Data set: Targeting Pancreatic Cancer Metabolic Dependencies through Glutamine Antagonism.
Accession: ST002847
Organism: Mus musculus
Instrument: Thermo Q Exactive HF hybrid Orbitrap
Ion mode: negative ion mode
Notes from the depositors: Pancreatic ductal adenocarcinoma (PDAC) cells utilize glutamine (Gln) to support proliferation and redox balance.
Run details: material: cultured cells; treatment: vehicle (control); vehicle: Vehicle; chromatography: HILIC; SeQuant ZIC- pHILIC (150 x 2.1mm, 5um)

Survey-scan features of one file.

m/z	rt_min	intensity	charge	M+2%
202.071	9.84	8.1e4	-	-
166.015	9.84	6.6e4	-	-
166.093	9.84	6.0e4	-	-
290.087	9.84	5.4e4	-	-
172.917	9.84	3.5e4	-	-
171.076	9.84	3.4e4	-	-
172.999	9.84	3.2e4	-	-
78.071	9.84	2.8e4	-	-
76.981	9.84	2.8e4	-	-
78.059	9.84	2.5e4	-	-
135.001	9.86	7.4e4	-	-
135.058	9.86	7.1e4	-	-
171.077	9.86	5.7e4	-	-
121.962	9.86	2.9e4	-	-
184.060	9.86	2.6e4	-	-
162.959	9.88	3.7e4	-	-
207.829	9.88	3.1e4	-	-
75.008	9.90	4.7e4	-	-
162.959	9.90	3.7e4	-	-
173.081	9.92	5.3e4	-	-
239.003	9.92	4.9e4	-	-
207.029	9.92	2.6e4	-	-
194.939	9.95	4.8e4	-	-
121.984	9.95	4.0e4	-	-
122.006	9.95	2.9e4	-	-
155.946	9.99	3.5e4	-	-
157.050	9.99	3.2e4	-	-
173.957	10.01	1.1e5	-	-
244.974	10.01	8.1e4	-	-
121.965	10.01	3.1e4	-	-
76.957	10.01	3.0e4	-	-
78.083	10.01	3.0e4	-	-
122.009	10.01	3.0e4	-	-
318.948	10.01	2.6e4	-	-
94.963	10.03	1.2e5	-	-
127.982	10.03	1.0e5	-	-
166.014	10.03	6.7e4	-	-
172.915	10.03	3.7e4	-	-
78.060	10.03	2.8e4	-	-
78.072	10.03	2.6e4	-	-
